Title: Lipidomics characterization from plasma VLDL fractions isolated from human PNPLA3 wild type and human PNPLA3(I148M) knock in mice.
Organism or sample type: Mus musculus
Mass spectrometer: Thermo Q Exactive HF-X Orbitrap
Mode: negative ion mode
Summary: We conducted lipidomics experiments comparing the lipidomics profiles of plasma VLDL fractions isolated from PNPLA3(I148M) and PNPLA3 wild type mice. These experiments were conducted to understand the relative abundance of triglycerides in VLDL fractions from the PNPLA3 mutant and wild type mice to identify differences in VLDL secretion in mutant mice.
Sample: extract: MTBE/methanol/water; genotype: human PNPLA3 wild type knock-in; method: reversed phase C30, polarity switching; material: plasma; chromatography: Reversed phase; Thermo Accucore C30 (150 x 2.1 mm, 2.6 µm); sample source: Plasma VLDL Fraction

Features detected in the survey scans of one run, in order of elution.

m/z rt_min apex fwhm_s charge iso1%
287.0979 12.35 2.1e5 10 - -
564.8959 12.35 1.7e5 15 - -
341.1082 12.35 1.6e5 10 - -
264.9343 12.35 1.2e5 12 - -
355.1240 12.35 1.2e5 10 - -
314.1087 12.35 1.2e5 11 - -
918.6141 12.35 1.2e5 10 - -
735.5830 12.35 1.0e5 17 1 64
471.1463 12.35 9.8e4 17 - -
544.8522 12.35 9.7e4 18 - -
430.0696 12.35 9.6e4 10 - -
278.1109 12.35 9.4e4 18 - -
510.8658 12.35 9.0e4 13 - -
400.8846 12.35 8.2e4 10 - -
269.1402 12.35 6.5e4 10 - -
244.1064 12.35 6.5e4 15 - -
219.0983 12.35 6.2e4 14 - -
428.1016 12.36 1.6e5 9 - -
566.8927 12.36 1.6e5 17 - -
457.1673 12.36 1.5e5 11 - -
517.0293 12.36 1.4e5 5 - -
385.1346 12.36 1.1e5 17 - -
471.9429 12.36 1.1e5 18 - -
248.7297 12.36 1.1e5 31 - -
249.2136 12.36 8.5e4 7 - -
453.1361 12.36 8.2e4 8 - -
499.4361 12.36 8.2e4 19 - -
397.0959 12.36 7.9e4 9 - -
557.8741 12.36 5.9e4 15 - -
472.9106 12.38 2.1e5 17 - -
238.0080 12.38 1.6e5 13 - -
517.9221 12.38 1.5e5 18 - -
521.9161 12.38 1.3e5 16 - -
844.9483 12.38 1.1e5 54 - -
524.8200 12.38 1.0e5 14 - -
292.0903 12.38 9.9e4 12 - -
429.1356 12.38 9.7e4 11 - -
357.2285 12.38 9.1e4 10 - -
527.4670 12.38 8.5e4 24 - -
485.9583 12.38 7.8e4 17 - -
876.5252 12.39 1.3e5 6 - -
358.0854 12.39 1.3e5 18 - -
474.9331 12.39 1.0e5 26 - -
622.7966 12.39 9.4e4 13 - -
592.8295 12.39 9.4e4 11 - -
501.9100 12.39 8.8e4 15 - -
221.1541 12.39 8.4e4 19 - -
762.6021 12.39 6.2e4 7 - -
504.8754 12.41 2.0e5 17 - -
528.8141 12.41 1.3e5 15 - -
551.8834 12.41 1.1e5 15 - -
488.9492 12.41 1.0e5 15 - -
598.8573 12.41 8.8e4 12 - -
532.9315 12.42 2.0e5 18 - -
434.9808 12.42 1.0e5 18 - -
468.9160 12.42 9.5e4 14 - -
510.8909 12.42 9.5e4 14 - -
315.0822 12.42 8.9e4 11 - -
407.1692 12.42 8.8e4 19 - -
544.8276 12.42 8.6e4 14 - -
462.8889 12.42 8.3e4 13 - -
428.9638 12.42 7.3e4 7 - -
231.1102 12.42 7.1e4 29 - -
486.9521 12.44 2.6e5 17 - -
470.9134 12.44 2.3e5 17 - -
508.8690 12.44 2.2e5 17 - -
530.9347 12.44 2.0e5 16 - -
503.9070 12.44 1.7e5 18 - -
540.8333 12.44 1.5e5 16 - -
498.9708 12.44 1.2e5 13 - -
538.8374 12.44 1.1e5 19 - -
248.8269 12.44 1.0e5 15 - -
200.9189 12.44 7.2e4 5 - -
247.7946 12.45 9.9e4 35 - -
262.9895 12.45 9.4e4 38 - -
362.9417 12.45 6.0e4 7 - -
262.0750 12.47 1.7e5 6 - -
331.9730 12.47 9.5e4 28 - -
372.1266 12.48 1.2e5 56 - -
773.5831 12.48 1.1e5 13 - -
239.0670 12.48 7.1e4 6 - -
552.9426 12.50 1.4e5 33 - -
353.9548 12.50 8.5e4 8 - -
311.1692 12.53 9.8e4 9 - -
467.4477 12.53 8.9e4 45 - -
249.2140 12.53 7.8e4 8 - -
301.5266 12.53 7.0e4 19 - -
337.9064 12.54 1.7e5 42 - -
230.0975 12.54 6.0e4 7 - -
429.1359 12.54 5.9e4 18 - -
576.8822 12.56 1.1e5 26 - -
590.8980 12.56 8.8e4 64 - -
632.8834 12.56 6.4e4 7 - -
231.0482 12.56 6.3e4 17 - -
206.6401 12.57 1.8e5 10 - -
816.5324 12.57 1.5e5 8 - -
224.9460 12.57 1.1e5 6 - -
206.8914 12.57 1.0e5 12 - -
1030.5247 12.57 9.7e4 11 - -
634.8811 12.57 9.4e4 23 - -
428.9636 12.57 6.3e4 13 - -
341.1081 12.58 7.7e4 9 - -
962.5366 12.60 2.4e5 13 1 54
212.9103 12.60 1.8e5 8 - -
793.6303 12.60 1.8e5 12 - -
766.5397 12.60 1.4e5 12 - -
744.5645 12.60 1.4e5 7 1 45
206.6461 12.60 1.2e5 13 - -
616.8702 12.60 1.1e5 11 - -
540.9237 12.60 1.1e5 35 - -
638.8123 12.60 8.8e4 19 - -
331.1130 12.60 6.5e4 9 - -
573.8914 12.60 5.9e4 19 - -
427.1564 12.61 1.2e5 29 - -
909.5735 12.61 1.1e5 10 - -
218.0779 12.61 9.3e4 50 - -
956.5195 12.61 8.1e4 10 - -
216.1178 12.61 7.7e4 8 - -
838.9487 12.61 7.7e4 9 - -
206.8968 12.61 7.6e4 12 - -
400.1085 12.61 6.6e4 16 - -
249.0232 12.63 1.2e5 18 - -
640.8101 12.63 1.0e5 36 - -
325.1843 12.63 8.9e4 37 - -
245.9888 12.63 8.6e4 39 - -
1031.5309 12.63 6.9e4 11 - -
548.9479 12.64 8.2e4 6 - -
355.1238 12.64 6.7e4 19 - -
604.8518 12.66 2.0e5 76 - -
311.1691 12.66 9.3e4 28 - -
339.9046 12.66 8.6e4 7 - -
658.8199 12.66 8.3e4 18 - -
642.8077 12.67 8.9e4 18 - -
315.1034 12.67 6.9e4 16 - -
237.0756 12.69 6.9e4 15 - -
452.9226 12.69 6.9e4 7 - -
350.8673 12.70 1.9e5 4 - -
312.9112 12.70 1.6e5 11 - -
562.8748 12.70 1.5e5 47 - -
920.5648 12.70 1.3e5 10 - -
257.9394 12.70 9.5e4 7 - -
719.5871 12.70 8.0e4 11 - -
587.9065 12.70 7.6e4 27 - -
299.9191 12.70 7.5e4 15 - -
756.9452 12.70 7.1e4 6 - -
248.9493 12.72 2.4e5 46 - -
399.1504 12.72 8.9e4 5 - -
799.6109 12.72 6.0e4 7 - -
356.9776 12.72 5.7e4 19 - -
649.5535 12.73 1.2e5 24 - -
384.0836 12.73 6.6e4 5 - -
606.8490 12.76 2.3e5 147 - -
357.1525 12.76 7.7e4 32 - -
778.6381 12.76 6.5e4 4 - -
383.1187 12.76 6.4e4 8 - -
743.5435 12.78 1.3e5 10 - -
534.8667 12.78 9.8e4 10 - -
249.1155 12.78 9.3e4 7 - -
230.0974 12.78 8.0e4 16 - -
554.9390 12.78 8.0e4 36 - -
385.1345 12.78 7.4e4 9 - -
566.8925 12.78 7.2e4 11 - -
564.8954 12.78 6.2e4 10 - -
536.9294 12.79 1.8e5 59 - -
806.5739 12.79 1.6e5 10 - -
794.6335 12.79 9.3e4 26 - -
794.5346 12.79 8.9e4 6 - -
216.1177 12.79 8.0e4 17 - -
257.1252 12.79 7.8e4 17 - -
540.8352 12.79 7.4e4 8 - -
244.1067 12.79 7.0e4 18 - -
249.9637 12.79 6.9e4 3 - -
802.4733 12.81 2.1e5 9 2 50
939.5399 12.81 1.7e5 10 - -
885.5740 12.81 1.6e5 12 1 55
253.1446 12.81 1.4e5 15 - -
527.4668 12.81 8.4e4 12 - -
1074.5102 12.81 6.7e4 10 - -
530.9344 12.81 6.2e4 12 - -
357.1373 12.81 5.9e4 19 - -
792.5327 12.82 2.1e5 10 - -
932.5198 12.82 1.6e5 11 1 50
200.8967 12.82 1.1e5 13 - -
242.1764 12.82 1.0e5 60 - -
411.3849 12.82 9.6e4 11 - -
916.5424 12.82 8.5e4 6 - -
301.1150 12.82 8.2e4 52 - -
953.5611 12.82 7.6e4 15 - -
508.8689 12.82 6.7e4 14 - -
802.1595 12.82 6.6e4 6 - -
503.9072 12.82 6.3e4 10 - -
200.6461 12.83 2.1e5 10 - -
200.8909 12.83 1.8e5 10 - -
490.8587 12.83 1.2e5 8 - -
909.5519 12.83 1.0e5 5 - -
1000.5071 12.83 9.6e4 8 - -
572.8222 12.83 9.1e4 17 - -
470.9126 12.83 7.9e4 15 - -
236.1056 12.83 7.9e4 12 - -
481.4636 12.83 7.0e4 11 - -
532.9316 12.83 6.7e4 4 - -
568.8926 12.85 1.9e5 12 - -
329.1584 12.85 1.0e5 63 - -
248.8299 12.85 9.9e4 27 - -
294.1793 12.85 7.7e4 19 - -
341.1083 12.85 7.6e4 7 - -
485.1622 12.85 6.8e4 9 - -
574.8191 12.85 6.1e4 7 - -
668.8423 12.85 5.8e4 15 - -
1006.5241 12.86 1.8e5 14 1 62
466.9447 12.86 1.5e5 10 - -
224.9421 12.86 1.4e5 15 - -
315.0819 12.86 8.3e4 15 - -
793.5354 12.86 7.4e4 6 - -
499.4361 12.86 7.1e4 12 - -
339.9044 12.86 7.0e4 8 - -
621.8675 12.86 6.7e4 34 - -
343.1741 12.86 6.3e4 8 - -
749.5822 12.88 1.1e5 10 - -
471.9429 12.88 9.1e4 18 - -
436.9783 12.89 6.1e4 7 - -
249.9637 12.91 1.1e5 8 - -
896.5653 12.94 1.5e5 8 - -
638.8133 12.94 7.9e4 17 - -
429.1357 12.94 7.1e4 7 - -
514.8939 12.94 6.1e4 10 - -
362.8760 12.95 9.4e4 17 - -
658.8198 12.95 6.7e4 10 - -
548.9482 12.95 6.2e4 8 - -
207.9309 12.97 1.4e5 22 - -
317.0967 12.97 1.3e5 44 - -
299.9190 12.97 1.2e5 11 - -
350.8675 12.97 9.8e4 8 - -
608.8464 12.98 2.1e5 160 - -
249.9637 12.98 1.6e5 4 - -
378.9186 13.00 1.3e5 16 - -
280.0899 13.00 9.5e4 17 - -
237.0757 13.00 7.9e4 16 - -
719.5876 13.00 6.6e4 6 - -
838.9494 13.02 8.2e4 14 - -
294.9540 13.02 6.6e4 8 - -
384.9358 13.04 2.6e5 12 - -
280.9400 13.04 2.4e5 12 - -
446.9062 13.04 9.9e4 16 - -
339.9045 13.04 7.2e4 9 - -
257.9394 13.06 1.2e5 14 - -
249.9638 13.06 1.2e5 6 - -
212.9106 13.06 1.1e5 11 - -
227.0279 13.06 7.2e4 8 - -
278.1111 13.06 6.9e4 8 - -
296.9819 13.07 1.9e5 17 - -
864.5794 13.07 1.4e5 12 - -
656.8233 13.07 1.3e5 61 - -
331.9731 13.07 9.5e4 19 - -
452.9230 13.07 9.4e4 10 - -
249.1168 13.07 8.7e4 21 - -
235.9192 13.12 7.2e4 20 - -
231.0483 13.12 6.6e4 26 - -
315.0821 13.13 8.4e4 20 - -
304.9144 13.13 7.5e4 13 - -
573.8912 13.13 6.0e4 11 - -
236.1056 13.15 8.2e4 16 - -
218.0780 13.16 1.0e5 11 - -
314.1088 13.16 6.3e4 7 - -
249.0018 13.18 2.4e5 7 - -
574.8849 13.18 2.3e5 68 - -
486.9520 13.18 1.3e5 14 - -
460.8918 13.18 1.1e5 14 - -
480.9607 13.18 1.1e5 9 - -
209.1541 13.18 9.5e4 14 - -
470.9130 13.18 9.1e4 12 - -
584.8409 13.18 9.1e4 15 - -
995.5513 13.18 8.7e4 9 - -
294.1794 13.18 7.5e4 12 - -
948.6051 13.18 7.1e4 9 - -
399.1498 13.18 6.9e4 16 - -
496.8498 13.18 6.3e4 6 - -
814.6007 13.19 1.9e5 11 - -
688.9584 13.19 1.8e5 12 - -
466.9449 13.19 1.6e5 10 - -
793.6305 13.19 1.5e5 18 1 48
880.6174 13.19 1.5e5 13 1 64
586.8382 13.19 1.3e5 9 - -
506.8727 13.19 9.9e4 15 - -
472.9108 13.19 9.7e4 15 - -
341.1081 13.19 9.4e4 8 - -
795.5933 13.19 9.2e4 6 - -
400.1088 13.19 9.1e4 25 - -
527.4671 13.19 7.9e4 9 - -
911.5859 13.19 7.1e4 8 - -
540.8354 13.19 6.0e4 7 - -
554.8739 13.21 2.5e5 11 - -
482.9577 13.21 2.3e5 10 - -
550.8800 13.21 2.3e5 13 - -
953.5382 13.21 2.0e5 6 1 52
538.9266 13.21 2.0e5 59 - -
787.5764 13.21 1.8e5 12 - -
927.5635 13.21 1.5e5 11 1 49
556.8715 13.21 1.3e5 20 - -
250.1601 13.21 1.0e5 103 - -
1002.5728 13.21 9.4e4 11 - -
840.5768 13.21 9.2e4 10 - -
634.8810 13.21 9.1e4 22 - -
490.8588 13.21 8.8e4 26 - -
434.9810 13.21 8.6e4 5 - -
424.9333 13.21 8.1e4 8 - -
798.0279 13.21 7.8e4 9 - -
257.1254 13.21 7.1e4 7 - -
574.8192 13.21 6.8e4 11 - -
375.1525 13.21 6.4e4 6 - -
710.6498 13.21 6.3e4 5 - -
564.8951 13.21 6.2e4 7 - -
345.9827 13.21 6.1e4 9 - -
584.9064 13.22 2.6e5 77 - -
622.8618 13.22 2.6e5 64 - -
737.5829 13.22 2.2e5 10 1 73
253.1445 13.22 1.5e5 12 - -
844.9483 13.22 1.2e5 11 - -
290.1193 13.22 1.1e5 35 - -
548.8831 13.22 1.0e5 10 - -
532.9314 13.22 1.0e5 4 - -
690.9557 13.22 1.0e5 39 - -
494.8529 13.22 9.1e4 12 - -
411.3850 13.22 9.1e4 27 - -
572.8222 13.22 9.0e4 8 - -
505.9038 13.22 8.4e4 28 - -
200.9190 13.22 7.9e4 52 - -
481.4633 13.22 7.9e4 48 - -
508.8689 13.22 7.7e4 12 - -
301.5261 13.22 7.6e4 18 - -
273.1205 13.22 7.1e4 6 - -
474.9324 13.22 6.2e4 9 - -
540.8582 13.24 1.8e5 13 - -
740.5250 13.24 1.4e5 6 - -
934.5840 13.24 1.3e5 12 - -
582.9092 13.24 1.2e5 74 - -
327.0928 13.24 8.5e4 11 - -
245.9889 13.24 8.1e4 37 - -
216.1177 13.24 7.8e4 15 - -
357.1525 13.24 6.8e4 16 - -
458.8949 13.25 1.7e5 11 - -
542.8549 13.25 1.2e5 15 - -
344.0908 13.25 1.1e5 45 - -
772.9590 13.25 9.8e4 15 - -
566.8928 13.25 7.6e4 7 - -
504.8775 13.25 7.5e4 10 - -
355.1240 13.25 6.4e4 22 - -
471.1463 13.25 6.1e4 10 - -
1001.5694 13.27 1.3e5 7 - -
652.8290 13.27 1.1e5 103 - -
896.5656 13.27 9.8e4 11 - -
331.1129 13.27 9.6e4 41 - -
554.9392 13.27 8.5e4 9 - -
231.1101 13.27 7.9e4 35 - -
585.9097 13.27 7.0e4 11 - -
790.5627 13.28 1.2e5 12 1 56
248.8301 13.28 1.0e5 27 - -
358.8991 13.29 2.2e5 3 - -
836.5829 13.29 1.5e5 7 1 69
224.9449 13.29 1.3e5 23 - -
236.9296 13.29 1.2e5 14 - -
862.5983 13.29 9.4e4 13 1 81
429.1356 13.29 7.7e4 20 - -
212.9648 13.29 7.1e4 32 - -
855.5968 13.31 1.2e5 13 - -
499.4360 13.31 8.9e4 8 - -
249.9638 13.32 1.6e5 21 - -
341.1083 13.32 9.6e4 9 - -
219.0983 13.32 7.8e4 19 - -
249.0100 13.34 1.5e5 9 - -
249.1202 13.34 8.0e4 16 - -
571.8940 13.34 6.4e4 5 - -
485.1621 13.34 6.2e4 12 - -
249.2143 13.35 9.2e4 6 - -
357.0776 13.35 9.0e4 13 - -
638.8134 13.35 8.0e4 12 - -
772.5303 13.35 7.8e4 8 - -
315.1035 13.35 6.9e4 6 - -
854.5924 13.37 2.4e5 14 - -
399.1502 13.37 8.0e4 8 - -
428.1016 13.37 5.9e4 7 - -
810.5674 13.38 2.2e5 9 1 29
817.5815 13.38 8.0e4 8 - -
735.5825 13.40 8.8e4 99 - -
362.9416 13.40 7.2e4 12 - -
397.3688 13.40 6.6e4 5 - -
371.9019 13.40 6.2e4 8 - -
719.5874 13.41 9.2e4 21 - -
232.9319 13.41 8.5e4 5 - -
278.1110 13.43 8.0e4 12 - -
350.8678 13.46 1.7e5 6 - -
562.8744 13.46 1.4e5 4 - -
303.9140 13.46 1.1e5 21 - -
668.8420 13.47 7.5e4 22 - -
301.5243 13.47 6.1e4 6 - -
701.5854 13.49 7.9e4 48 - -
582.8826 13.49 6.3e4 7 - -
762.6020 13.50 6.8e4 11 - -
249.9639 13.52 1.3e5 14 - -
280.0899 13.52 1.0e5 48 - -
